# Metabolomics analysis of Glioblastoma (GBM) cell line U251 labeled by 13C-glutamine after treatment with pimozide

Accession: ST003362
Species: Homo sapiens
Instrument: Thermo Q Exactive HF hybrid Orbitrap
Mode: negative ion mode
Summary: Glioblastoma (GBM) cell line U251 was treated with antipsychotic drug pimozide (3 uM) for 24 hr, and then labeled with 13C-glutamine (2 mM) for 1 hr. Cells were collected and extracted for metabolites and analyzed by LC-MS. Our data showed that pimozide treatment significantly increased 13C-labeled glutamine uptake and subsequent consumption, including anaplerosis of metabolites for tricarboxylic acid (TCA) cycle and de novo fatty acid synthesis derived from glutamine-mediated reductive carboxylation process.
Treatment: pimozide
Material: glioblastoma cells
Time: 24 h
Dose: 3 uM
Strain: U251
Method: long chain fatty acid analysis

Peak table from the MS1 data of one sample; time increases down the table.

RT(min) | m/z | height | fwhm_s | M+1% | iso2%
14.44 | 434.980 | 1.4e5 | 11 | - | -
14.44 | 635.528 | 1.3e5 | 2 | 49 | -
14.44 | 283.264 | 1.3e5 | 6 | 18 | -
14.44 | 374.961 | 9.2e4 | 10 | - | -
14.44 | 322.239 | 7.9e4 | 3 | - | -
14.44 | 379.159 | 5.0e5 | 3 | 29 | -
14.44 | 285.253 | 1.8e5 | 3 | 12 | -
14.44 | 247.207 | 1.2e5 | 5 | - | -
14.44 | 436.977 | 1.1e5 | 11 | - | -
14.44 | 364.210 | 1.0e5 | 3 | - | -
14.44 | 301.011 | 9.0e4 | 72 | - | -
14.44 | 441.213 | 2.5e5 | 4 | 33 | -
14.44 | 429.224 | 1.5e5 | 4 | - | -
14.44 | 529.295 | 1.3e5 | 5 | - | -
14.44 | 547.472 | 1.3e5 | 2 | 39 | -
14.44 | 391.262 | 8.0e4 | 2 | - | -
14.45 | 537.320 | 5.1e5 | 6 | 33 | 15
14.45 | 595.531 | 1.0e5 | 3 | 51 | -
14.45 | 417.211 | 3.6e5 | 22 | - | -
14.45 | 558.321 | 3.4e5 | 4 | - | -
14.45 | 415.216 | 3.0e5 | 3 | - | -
14.45 | 762.495 | 2.5e5 | 9 | 46 | -
14.45 | 749.484 | 1.9e5 | 9 | - | -
14.45 | 293.176 | 1.6e5 | 5 | - | -
14.46 | 422.274 | 2.7e5 | 3 | - | -
14.46 | 683.586 | 7.9e4 | 2 | 48 | -
14.46 | 241.108 | 7.7e4 | 7 | - | -
14.46 | 513.310 | 3.7e5 | 4 | 27 | -
14.46 | 367.230 | 1.9e5 | 5 | 27 | -
14.46 | 313.239 | 1.6e5 | 4 | 23 | -
14.46 | 427.308 | 1.5e5 | 3 | - | -
14.46 | 441.321 | 1.1e5 | 3 | - | -
14.46 | 259.119 | 9.9e4 | 5 | - | -
14.46 | 416.218 | 9.0e4 | 3 | - | -
14.46 | 449.349 | 2.9e5 | 3 | 30 | -
14.46 | 196.026 | 2.0e5 | 5 | - | -
14.46 | 215.093 | 1.8e5 | 6 | - | -
14.46 | 351.268 | 1.5e5 | 2 | 25 | -
14.46 | 398.213 | 1.3e5 | 3 | - | -
14.46 | 559.323 | 1.1e5 | 4 | - | -
